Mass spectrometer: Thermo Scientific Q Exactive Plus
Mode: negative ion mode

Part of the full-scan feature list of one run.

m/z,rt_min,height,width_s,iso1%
265.106,8.93,8.5e4,3,-
146.966,8.94,6.2e5,3,-
469.281,8.94,7.3e4,3,24
609.330,8.95,5.6e5,4,37
271.155,8.95,1.4e5,5,17
179.035,8.95,1.1e5,5,13
287.150,8.95,8.3e4,4,19
351.106,8.96,1.3e5,6,19
1133.640,8.97,1.5e5,6,59
491.135,8.97,8.5e4,6,30
368.097,8.97,7.7e4,6,17
187.861,8.99,2.6e5,113,-
189.858,8.99,1.6e5,112,-
191.035,8.99,1.2e5,5,11
529.339,8.99,8.8e4,9,30
315.124,8.99,8.1e4,3,19
1087.634,8.99,1.7e5,3,56
259.155,9.00,7.7e4,4,-
508.242,9.02,2.7e5,2,51
517.229,9.03,3.4e5,3,24
1177.667,9.03,1.1e5,6,54
380.147,9.04,1.4e5,3,19
574.263,9.04,1.0e5,3,85
273.171,9.04,9.6e4,4,-
409.190,9.04,1.0e5,3,22
245.140,9.05,2.8e5,4,13
487.182,9.05,1.5e5,3,26
517.317,9.05,9.9e4,4,32
498.225,9.06,5.1e5,3,27
401.201,9.06,1.0e5,5,20
563.235,9.07,8.3e5,3,28
447.206,9.07,2.4e5,3,20
580.225,9.07,8.1e4,4,22
146.966,9.08,6.1e5,4,-
555.191,9.10,2.3e5,3,26
1131.661,9.10,1.5e5,3,56
313.108,9.11,6.6e5,4,19
376.104,9.11,2.2e5,4,-
393.195,9.13,1.1e5,5,-
577.214,9.13,8.5e4,7,31
146.966,9.14,6.4e5,22,-
597.274,9.14,5.7e5,3,33
327.218,9.15,1.4e5,17,19
527.251,9.15,1.2e5,7,33
404.183,9.16,1.8e5,4,23
639.340,9.16,7.3e4,2,33
321.182,9.17,5.2e5,5,19
259.182,9.17,3.9e5,5,19
367.188,9.17,3.8e5,5,20
387.154,9.17,2.0e5,4,21
499.328,9.17,1.0e5,3,35
291.172,9.17,9.8e4,6,21
355.143,9.17,9.3e4,3,17
341.148,9.17,8.2e4,4,19
303.172,9.18,1.6e5,5,17
384.178,9.18,8.0e4,5,17
498.225,9.19,4.4e5,3,27
398.164,9.19,1.2e5,3,20
1175.688,9.19,9.6e4,3,62
561.255,9.21,2.8e5,3,29
643.335,9.21,1.4e5,34,36
513.343,9.21,8.5e4,3,33
700.339,9.22,1.6e5,4,40
531.209,9.23,1.4e5,3,25
129.976,9.23,9.4e4,111,-
800.397,9.23,8.6e4,3,45
281.103,9.24,4.3e5,3,15
624.251,9.24,1.1e5,3,31
377.161,9.24,8.8e4,3,21
464.099,9.25,1.8e5,3,24
350.013,9.25,1.8e5,6,13
162.839,9.26,1.0e5,55,-
371.171,9.27,1.6e5,3,20
160.842,9.27,1.0e5,55,-
393.195,9.28,1.7e5,3,20
357.192,9.28,1.3e5,4,19
101.981,9.28,1.2e5,30,-
503.302,9.29,1.2e5,3,29
301.145,9.30,3.6e5,3,19
237.077,9.30,1.8e5,4,13
317.197,9.30,2.6e5,4,16
500.269,9.30,2.5e5,3,27
621.240,9.30,8.4e4,7,33
345.156,9.31,7.5e4,5,20
418.214,9.34,4.3e5,3,28
621.330,9.34,2.1e5,4,38
470.230,9.35,6.0e5,5,28
605.282,9.36,2.4e5,3,31
505.318,9.36,2.4e5,3,32
432.243,9.36,1.2e5,5,27
361.166,9.36,1.1e5,3,27
387.109,9.39,8.2e5,4,22
379.213,9.40,9.5e4,3,20
668.277,9.40,9.2e4,3,30
511.328,9.40,7.4e4,4,32
357.156,9.41,3.4e5,4,15
412.104,9.41,3.3e5,4,21
165.056,9.41,2.4e5,4,8
162.032,9.41,1.7e5,4,-
297.077,9.41,1.6e5,4,18
